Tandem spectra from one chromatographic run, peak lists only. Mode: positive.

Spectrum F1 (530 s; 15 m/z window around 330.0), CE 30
strong (>30%): 75.027 93.037 325.292
medium (5-30%): 57.071 71.086 95.061 95.086 98.985 121.040 164.082 326.295 327.078 328.339
weak (<5%): 81.070 83.086 95.034 218.869 330.335

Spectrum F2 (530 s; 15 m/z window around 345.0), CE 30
strong (>30%): 59.032 61.011 73.047 75.027 77.042 91.058 93.037 329.323
medium (5-30%): 55.055 57.071 69.071 71.086 77.006 79.021 83.086 85.102 97.101 105.073 111.117 119.089 145.104 330.326 341.305 343.339
weak (<5%): 62.990 67.055 78.042 81.070 94.037 95.016 133.104

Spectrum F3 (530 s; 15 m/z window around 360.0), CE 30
strong (>30%): 57.071 93.037 353.266 354.269
medium (5-30%): 55.055 64.978 67.055 69.070 71.086 75.027 80.948 81.070 83.086 85.102 90.977 91.058 93.070 95.086 97.101 107.053 109.101 121.101 123.117 226.951 266.982 267.267 323.276 324.277 341.305 342.308 345.318 355.278 358.368
weak (<5%): 51.941 111.117 123.042

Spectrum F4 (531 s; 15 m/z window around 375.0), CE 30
strong (>30%): 57.071 77.042 91.058 93.037 329.323 343.338 357.354
medium (5-30%): 55.055 61.011 64.978 67.055 69.070 71.086 73.047 75.027 79.021 80.948 81.070 83.086 85.102 88.076 89.060 90.977 95.016 95.086 97.101 105.073 109.101 121.101 123.116 195.122 344.341 358.356 368.334 371.369 372.345

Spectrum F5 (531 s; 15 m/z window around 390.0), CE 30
strong (>30%): 71.086 149.023 197.201
medium (5-30%): 55.055 57.071 64.978 67.055 69.071 80.948 81.070 82.945 83.086 89.060 90.977 93.037 93.070 95.086 97.101 107.052 107.086 109.101 121.101 123.081 123.117 133.086 150.027 167.034 167.055 181.070 195.123 198.185 377.353 378.355 383.299 385.292
weak (<5%): 123.042

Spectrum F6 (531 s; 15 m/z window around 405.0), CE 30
strong (>30%): 57.071 58.066 64.978 69.071 80.948 81.070 89.060 90.977 93.037 100.112 107.052 109.101 143.117 171.149 399.306 399.351 400.350 404.156
medium (5-30%): 51.941 55.055 67.055 70.066 71.086 72.081 77.043 82.945 95.086 100.076 123.117 133.086 147.065 167.055 169.034 195.123 401.347 405.159

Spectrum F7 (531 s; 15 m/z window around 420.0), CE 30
strong (>30%): 57.071 71.086 80.948 85.102 119.086 149.023
medium (5-30%): 51.941 55.055 64.978 67.055 69.071 75.027 81.070 82.945 83.086 89.060 90.977 93.037 95.086 97.101 107.052 107.086 109.101 120.089 123.080 127.148 133.086 171.014 185.030 237.079 239.149 253.043 365.167 413.266 414.270 417.345

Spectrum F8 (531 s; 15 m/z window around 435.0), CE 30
strong (>30%): 80.948 89.060 90.977 239.149
medium (5-30%): 51.941 55.055 57.071 59.061 64.978 69.070 71.086 74.097 81.070 82.945 83.086 85.102 93.037 95.086 97.065 97.102 98.985 107.052 109.101 111.081 111.117 121.102 123.042 123.117 133.086 158.964 185.030 192.979 226.952 237.079 421.352 429.319

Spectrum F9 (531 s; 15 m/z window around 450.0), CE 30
strong (>30%): 57.071 59.061 64.978 80.948 89.060 149.023 239.147 428.133 443.333 445.159
medium (5-30%): 55.055 69.071 71.086 74.097 81.070 83.086 85.102 90.977 91.058 93.037 95.086 97.065 97.101 98.060 107.086 109.101 133.086 154.050 165.091 171.014 185.029 267.066 429.136 437.311 444.336 446.162

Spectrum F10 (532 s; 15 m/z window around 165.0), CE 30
strong (>30%): 132.959 157.018 163.112
medium (5-30%): 51.940 67.935 72.045 72.938 81.070 89.071 90.948 93.070 95.050 95.086 96.938 102.948 104.964 107.086 109.065 114.948 116.966 119.951 122.974 123.081 130.982 134.072 137.060 146.974 150.969 153.091 158.017 158.154 159.013 163.039 163.977 164.116 165.091

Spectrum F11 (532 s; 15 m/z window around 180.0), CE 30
strong (>30%): 116.966 130.982 159.013
medium (5-30%): 51.941 67.936 73.029 80.946 81.070 83.930 88.022 93.070 95.086 102.948 105.034 107.086 114.948 119.086 119.951 121.101 123.081 132.102 132.959 137.096 144.960 144.997 145.967 149.023 156.998 160.014 161.010 163.977 171.014 172.993 173.078 177.956 178.107

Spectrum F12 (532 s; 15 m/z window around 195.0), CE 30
strong (>30%): 69.071 74.097 139.112 156.998 187.009
medium (5-30%): 55.055 57.071 67.055 79.055 81.070 83.086 89.060 93.070 95.050 95.086 100.076 105.070 107.086 109.065 109.101 111.117 119.086 121.101 123.081 132.102 132.959 135.117 137.096 163.977 172.993 188.008 191.142 193.121 194.117 195.100 195.174

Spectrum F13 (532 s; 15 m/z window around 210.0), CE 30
strong (>30%): 186.969 201.024 202.964
medium (5-30%): 57.071 80.948 95.049 141.000 149.023 156.998 160.917 171.014 174.932 175.904 177.957 187.008 188.948 202.025 209.153
weak (<5%): 69.070 81.070 95.086 109.101 158.027 163.977 209.116

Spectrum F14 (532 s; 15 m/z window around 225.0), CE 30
strong (>30%): 90.977 95.050 185.030 201.024 215.040 224.128
medium (5-30%): 51.941 53.039 55.055 57.071 67.055 69.071 71.086 79.055 81.070 83.086 93.037 93.070 95.086 97.065 107.086 109.065 109.102 121.101 123.081 141.000 159.013 165.055 171.014 187.009 216.041 217.019 219.046 219.174 223.075 225.043

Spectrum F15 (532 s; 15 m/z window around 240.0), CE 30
strong (>30%): 237.079
medium (5-30%): 51.941 55.055 57.071 58.066 67.055 69.071 71.086 73.047 81.071 83.086 89.060 91.058 93.037 93.070 95.086 97.065 107.053 107.086 109.101 121.101 123.117 135.117 171.013 201.024 208.883 218.868 220.884 223.063 226.894 231.035 235.169 236.878 237.147 238.080 239.073

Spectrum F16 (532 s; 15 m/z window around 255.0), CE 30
strong (>30%): 57.071 69.071 81.070 95.086 98.985 109.102 209.117 215.040 218.868 245.050 249.184
medium (5-30%): 51.941 55.055 67.055 71.050 71.086 80.949 83.086 90.977 93.037 93.070 97.065 97.101 107.086 121.101 123.080 123.117 137.096 185.029 219.873 233.154 236.878 250.189 251.047 251.126 253.141

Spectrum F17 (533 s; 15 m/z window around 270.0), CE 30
strong (>30%): 51.941 57.071 69.071 71.086 81.070 83.086 88.076 95.086 106.087 218.868 219.873 220.884 236.879
medium (5-30%): 55.055 67.055 67.936 70.066 71.050 72.938 80.948 85.102 90.977 93.037 97.102 102.092 107.086 109.101 121.101 123.080 123.117 135.117 208.883 221.884 256.263 265.179 267.120

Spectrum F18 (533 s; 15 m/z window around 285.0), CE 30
strong (>30%): 51.941 57.071 81.070 95.086 102.948 218.868 220.884 281.295 282.278 284.293
medium (5-30%): 55.055 67.055 67.936 69.071 71.086 72.938 83.086 84.938 88.076 93.037 93.070 97.102 107.086 109.101 131.951 135.117 149.023 208.883 219.875 221.885 226.894 236.879 242.248 248.878 283.257 284.330

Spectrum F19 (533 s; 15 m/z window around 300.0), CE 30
strong (>30%): 80.050
medium (5-30%): 57.071 71.086
weak (<5%): 81.053

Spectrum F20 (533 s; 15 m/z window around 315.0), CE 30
strong (>30%): 77.042 91.058 93.037
medium (5-30%): 55.055 57.071 59.032 61.011 67.055 69.071 71.086 73.047 75.027 79.022 81.070 83.086 85.102 86.097 95.016 95.086 97.102 105.073 109.102 111.117 119.089 133.104 209.117 218.869 237.112 309.203 311.099 313.273 314.277
weak (<5%): 94.036 220.884 308.202 310.308

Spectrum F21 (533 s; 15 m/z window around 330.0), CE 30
strong (>30%): 75.027 93.037 325.292
medium (5-30%): 57.071 81.070 94.037 95.061 121.040 164.082 218.868 326.296 327.077 328.339
weak (<5%): 71.086 95.034 95.086 98.985

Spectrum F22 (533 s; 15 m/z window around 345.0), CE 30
strong (>30%): 75.027 77.042 91.058 93.037 329.323
medium (5-30%): 57.071 59.032 61.011 69.071 71.086 73.047 79.022 83.086 97.102 105.073 111.117 119.089 133.104 145.104 330.326 331.324 343.339
weak (<5%): 78.042 85.102 147.120 161.135 341.306

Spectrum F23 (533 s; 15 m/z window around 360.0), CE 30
strong (>30%): 57.071 93.037 353.266
medium (5-30%): 55.055 64.978 67.055 69.071 71.086 75.027 80.948 81.070 83.086 85.102 90.977 91.058 95.086 97.102 107.053 107.086 109.101 123.117 266.982 267.267 323.276 324.278 341.305 342.308 345.317 354.269 355.278 356.283 358.366
weak (<5%): 89.060 121.101 151.148 357.150

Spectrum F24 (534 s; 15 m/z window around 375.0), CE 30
strong (>30%): 75.027 77.042 91.058 93.037 329.323 343.339 357.354
medium (5-30%): 55.055 57.071 59.032 61.011 64.978 67.055 69.071 71.086 73.047 79.021 80.948 81.070 83.086 85.102 89.060 95.016 95.086 97.101 105.074 109.101 111.117 195.123 330.325 344.341 355.070 358.357 368.334 368.423 371.369

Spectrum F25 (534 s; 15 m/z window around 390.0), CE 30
strong (>30%): 149.023
medium (5-30%): 51.941 55.055 57.071 64.978 67.055 69.071 71.086 80.948 81.070 82.945 83.086 85.065 89.060 90.977 93.037 93.070 95.086 97.102 107.052 107.086 109.101 121.101 123.117 133.086 135.117 150.027 167.033 169.034 195.123 197.201 198.185 198.204 377.355 383.299 385.293

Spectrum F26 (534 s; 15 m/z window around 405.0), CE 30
strong (>30%): 57.071 69.071 80.948 93.037 95.086 100.112 107.053 143.118 171.149 399.350 400.350 404.155
medium (5-30%): 51.941 55.055 58.066 64.978 67.055 70.066 71.086 72.082 77.042 81.070 82.946 83.086 89.060 90.977 97.101 100.076 109.101 123.042 129.018 147.065 169.035 195.123 399.306 405.159

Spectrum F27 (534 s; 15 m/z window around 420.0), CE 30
strong (>30%): 57.071 71.086 80.948 85.102 119.086 149.023 237.079
medium (5-30%): 51.941 55.055 64.978 67.055 69.071 81.070 82.945 83.086 89.060 90.977 93.037 95.086 107.052 107.086 109.101 120.089 123.042 123.081 123.117 127.148 133.086 171.014 185.030 216.923 239.147 293.176 365.169 413.267 414.272

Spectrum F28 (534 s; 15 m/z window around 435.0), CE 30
strong (>30%): 57.071 64.978 69.071 71.086 80.948 81.070 89.060 90.977 95.086 109.101 133.086 226.951 237.079 239.149 429.318
medium (5-30%): 51.941 55.055 59.061 62.982 67.055 82.945 83.086 85.102 93.037 97.065 97.101 98.984 107.053 123.081 123.117 158.964 177.113 185.030 199.045 219.875 421.355

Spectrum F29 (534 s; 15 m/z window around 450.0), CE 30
strong (>30%): 57.071 59.061 64.978 69.071 71.086 80.948 83.086 89.060 93.037 109.102 133.086 149.023 165.091 239.149 428.134 429.136 443.334 445.160
medium (5-30%): 55.055 81.070 82.945 85.102 90.977 91.058 95.086 107.086 123.041 123.081 123.117 167.056 171.014 185.029 267.066 437.311 444.337 446.162

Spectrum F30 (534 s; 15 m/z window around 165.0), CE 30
strong (>30%): 132.959 157.018 163.112
medium (5-30%): 51.940 67.935 72.044 72.937 81.069 83.085 89.070 90.947 93.069 95.086 96.938 102.948 104.964 107.086 108.958 109.065 114.948 116.966 119.951 122.974 123.080 130.982 134.072 137.060 146.975 150.969 153.091 158.017 158.154 159.013 163.039 163.977 164.116

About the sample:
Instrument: Thermo Q Exactive Orbitrap
Study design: Affinity purification of His-tagged E. coli essential enzymes and transcription factors overexpressed in E. coli, followed by LC-MS of co-purified endogenous small molecule ligands. Each bait protein was pulled down from cells grown in terrific broth, with standard mixes run for compound identification.
Material: small molecule standard mixes
Run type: standard
Method: positive ion mode, C18 reversed phase
This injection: pulldowngroup: standards; chromatography: Reversed phase; Thermo Hypersil GOLD aQ C18 (100 x 2.1mm,1.9um)
Project: The native small molecule interaction landscape of transcription factors and essential enzymes in E. coli
Accession: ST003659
